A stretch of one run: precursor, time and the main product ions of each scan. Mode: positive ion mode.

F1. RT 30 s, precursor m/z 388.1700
178.126 / 8%; 268.160 / 4%; 270.099 / 5%; 288.109 / 10%; 342.195 / 5%; 352.169 / 5%; 352.183 / 4%; 370.187 / 100%; 371.194 / 9%

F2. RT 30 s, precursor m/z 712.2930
127.041 / 1%; 178.123 / 1%; 223.057 / 1%; 244.157 / 8%; 262.165 / 1%; 406.215 / 8%; 406.232 / 1%; 407.211 / 1%; 676.264 / 1%; 676.293 / 1%; 694.295 / 11%; 695.288 / 1%; 696.288 / 1%; 712.304 / 100%

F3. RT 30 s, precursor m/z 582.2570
108.080 / 15%; 127.041 / 14%; 159.068 / 15%; 178.124 / 100%; 190.124 / 51%; 208.135 / 56%; 226.150 / 16%; 244.156 / 23%; 402.220 / 29%; 546.266 / 28%; 564.264 / 100%; 564.283 / 29%; 565.261 / 30%; 565.285 / 16%

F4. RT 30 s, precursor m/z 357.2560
100.115 / 32%; 114.094 / 100%; 126.093 / 12%; 128.066 / 12%; 131.123 / 45%; 209.168 / 15%; 213.197 / 67%; 227.176 / 87%; 230.226 / 32%; 244.199 / 12%; 322.252 / 24%; 323.250 / 16%; 340.263 / 59%; 341.268 / 24%

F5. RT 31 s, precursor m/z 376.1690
74.098 / 10%; 125.063 / 12%; 144.069 / 13%; 166.058 / 10%; 172.133 / 100%; 173.142 / 15%; 211.060 / 11%; 214.146 / 17%; 215.158 / 20%; 244.156 / 67%; 258.095 / 12%; 323.980 / 12%; 332.187 / 21%; 358.183 / 11%

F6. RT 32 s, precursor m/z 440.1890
112.113 / 17%; 197.090 / 15%; 200.130 / 19%; 230.948 / 13%; 232.916 / 13%; 242.138 / 53%; 242.149 / 35%; 244.154 / 14%; 260.148 / 100%; 261.159 / 17%; 368.201 / 14%; 404.195 / 23%; 405.199 / 22%; 422.214 / 65%

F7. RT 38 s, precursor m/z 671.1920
347.093 / 6%; 347.118 / 6%; 348.111 / 10%; 416.867 / 10%; 444.154 / 6%; 449.126 / 6%; 525.028 / 6%; 525.122 / 11%; 525.264 / 11%; 543.842 / 7%; 553.103 / 6%; 586.992 / 9%; 654.295 / 9%; 671.200 / 100%

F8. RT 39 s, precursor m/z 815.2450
163.059 / 4%; 307.094 / 5%; 319.092 / 3%; 439.933 / 4%; 515.995 / 6%; 534.109 / 4%; 593.221 / 4%; 608.862 / 3%; 618.746 / 19%; 725.762 / 3%; 731.962 / 5%; 815.242 / 100%

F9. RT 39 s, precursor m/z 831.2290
149.044 / 4%; 357.061 / 5%; 454.914 / 4%; 488.948 / 5%; 525.139 / 5%; 581.813 / 11%; 636.882 / 4%; 707.865 / 4%; 823.247 / 5%; 831.222 / 100%

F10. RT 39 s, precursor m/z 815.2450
279.182 / 3%; 513.403 / 2%; 514.941 / 2%; 676.783 / 2%; 684.802 / 2%; 698.969 / 2%; 717.164 / 2%; 743.646 / 2%; 815.244 / 100%

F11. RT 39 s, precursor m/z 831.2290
279.038 / 7%; 298.877 / 10%; 347.152 / 7%; 437.506 / 7%; 438.740 / 9%; 542.074 / 11%; 550.114 / 9%; 656.082 / 9%; 664.894 / 14%; 704.648 / 14%; 723.045 / 7%; 831.237 / 100%

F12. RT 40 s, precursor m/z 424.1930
100.111 / 9%; 142.124 / 6%; 151.084 / 12%; 154.083 / 9%; 163.100 / 8%; 178.120 / 5%; 226.144 / 7%; 244.157 / 100%; 245.171 / 7%; 258.105 / 6%; 270.130 / 8%; 326.997 / 7%; 328.062 / 7%; 406.213 / 16%

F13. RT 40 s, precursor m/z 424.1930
98.977 / 11%; 126.057 / 8%; 170.106 / 5%; 240.086 / 5%; 243.024 / 5%; 244.157 / 100%; 245.165 / 7%; 250.095 / 5%; 260.081 / 8%; 277.025 / 8%; 292.045 / 5%; 332.913 / 7%; 406.208 / 36%; 407.227 / 9%

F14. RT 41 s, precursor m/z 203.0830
58.034 / 16%; 72.078 / 11%; 72.083 / 49%; 85.024 / 12%; 85.032 / 47%; 86.064 / 13%; 97.032 / 22%; 99.086 / 12%; 99.094 / 12%; 100.075 / 100%; 100.081 / 46%; 143.079 / 18%; 144.081 / 12%; 160.097 / 16%

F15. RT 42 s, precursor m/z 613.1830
69.037 / 38%; 97.029 / 32%; 109.033 / 19%; 127.039 / 100%; 128.039 / 14%; 145.049 / 88%; 163.063 / 11%; 199.064 / 13%; 241.080 / 13%; 253.075 / 17%; 271.096 / 21%; 307.109 / 20%; 325.119 / 19%; 363.059 / 17%

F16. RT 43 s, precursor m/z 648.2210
127.039 / 41%; 145.048 / 56%; 145.058 / 28%; 163.062 / 23%; 180.098 / 14%; 241.076 / 9%; 253.076 / 20%; 271.080 / 19%; 289.091 / 21%; 289.110 / 10%; 290.111 / 10%; 307.105 / 100%; 421.425 / 15%; 451.144 / 16%

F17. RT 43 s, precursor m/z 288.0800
70.070 / 10%; 85.033 / 10%; 98.068 / 19%; 100.116 / 12%; 108.046 / 100%; 114.064 / 8%; 126.040 / 7%; 126.055 / 16%; 174.133 / 14%; 182.967 / 9%; 207.114 / 7%; 212.870 / 9%; 230.111 / 9%; 271.152 / 17%

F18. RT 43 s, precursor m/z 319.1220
129.970 / 7%; 139.011 / 14%; 141.981 / 6%; 149.034 / 6%; 160.109 / 8%; 179.078 / 12%; 203.081 / 26%; 215.058 / 6%; 234.116 / 6%; 234.135 / 17%; 247.098 / 11%; 260.098 / 100%; 260.111 / 51%; 302.122 / 19%

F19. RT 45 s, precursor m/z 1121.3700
752.126 / 45%; 815.265 / 43%; 925.760 / 43%; 939.477 / 57%; 960.975 / 71%; 1007.708 / 100%; 1028.875 / 43%; 1041.107 / 45%; 1079.493 / 45%

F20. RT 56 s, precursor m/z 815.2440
397.049 / 6%; 470.979 / 20%; 604.199 / 5%; 665.349 / 12%; 698.505 / 16%; 747.207 / 17%; 756.168 / 13%; 800.417 / 7%; 815.249 / 100%

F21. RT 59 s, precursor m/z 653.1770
158.102 / 81%; 325.102 / 88%; 457.063 / 92%; 460.851 / 77%; 607.897 / 81%; 611.687 / 100%

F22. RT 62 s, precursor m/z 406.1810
108.080 / 15%; 108.088 / 17%; 112.116 / 28%; 127.037 / 12%; 144.068 / 21%; 178.119 / 35%; 226.143 / 23%; 244.148 / 34%; 244.156 / 100%; 244.165 / 36%; 262.164 / 12%; 370.186 / 22%; 388.201 / 36%; 388.221 / 17%

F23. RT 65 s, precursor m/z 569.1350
244.154 / 14%; 263.054 / 10%; 263.068 / 12%; 314.915 / 7%; 326.073 / 100%; 345.981 / 7%; 406.069 / 11%; 407.095 / 19%; 416.105 / 17%; 443.143 / 27%; 479.123 / 15%; 488.135 / 9%; 552.269 / 8%; 560.657 / 9%

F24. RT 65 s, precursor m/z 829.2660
289.271 / 5%; 366.701 / 5%; 454.883 / 7%; 521.022 / 5%; 570.903 / 7%; 669.118 / 5%; 697.793 / 12%; 748.624 / 6%; 816.776 / 6%; 829.261 / 100%

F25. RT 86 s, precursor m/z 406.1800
100.112 / 7%; 108.084 / 6%; 109.036 / 6%; 112.110 / 5%; 127.036 / 5%; 144.067 / 6%; 178.124 / 21%; 226.138 / 6%; 226.150 / 8%; 244.155 / 100%; 245.160 / 16%; 388.185 / 6%; 388.198 / 8%; 389.222 / 7%

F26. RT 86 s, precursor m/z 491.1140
105.000 / 30%; 170.076 / 33%; 209.040 / 63%; 238.036 / 30%; 281.014 / 77%; 292.973 / 55%; 300.967 / 37%; 301.138 / 42%; 383.766 / 72%; 393.095 / 37%; 400.998 / 40%; 402.029 / 33%; 427.874 / 100%; 444.915 / 60%

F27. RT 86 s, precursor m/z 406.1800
112.116 / 5%; 127.042 / 5%; 162.075 / 6%; 178.119 / 11%; 178.127 / 27%; 226.146 / 10%; 244.147 / 35%; 244.158 / 100%; 245.160 / 6%; 274.990 / 5%; 342.974 / 5%; 388.202 / 8%; 389.195 / 7%

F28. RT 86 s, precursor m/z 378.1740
83.086 / 5%; 90.976 / 11%; 100.107 / 6%; 118.088 / 57%; 215.999 / 5%; 216.946 / 7%; 228.090 / 5%; 234.915 / 8%; 236.075 / 6%; 248.928 / 6%; 259.007 / 9%; 279.095 / 100%; 280.097 / 17%; 285.322 / 11%

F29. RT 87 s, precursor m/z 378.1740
100.112 / 21%; 118.085 / 10%; 118.090 / 15%; 176.074 / 7%; 201.047 / 7%; 219.067 / 7%; 251.065 / 9%; 259.016 / 19%; 279.094 / 100%; 279.109 / 17%; 280.093 / 13%; 280.110 / 8%; 349.174 / 6%; 360.110 / 6%

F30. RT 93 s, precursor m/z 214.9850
72.046 / 9%; 73.087 / 4%; 86.068 / 6%; 87.069 / 11%; 95.060 / 5%; 97.079 / 9%; 113.108 / 28%; 113.114 / 24%; 114.093 / 100%; 114.106 / 24%; 115.062 / 9%; 115.087 / 5%; 152.077 / 7%; 153.101 / 4%

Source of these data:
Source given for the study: cover crops
Preparation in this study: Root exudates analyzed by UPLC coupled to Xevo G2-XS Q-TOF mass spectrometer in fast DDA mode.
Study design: Root exudates of about 19 cover crop species were profiled by untapped LC-MS/MS in data-dependent acquisition mode. Each species has about three replicates, alongside pooled QC and blank samples. The design supports comparing exudate profiles between species.
Sample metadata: material: root exudate
Title: CoverCrop RootExudates LCMS/MS DDA
MassIVE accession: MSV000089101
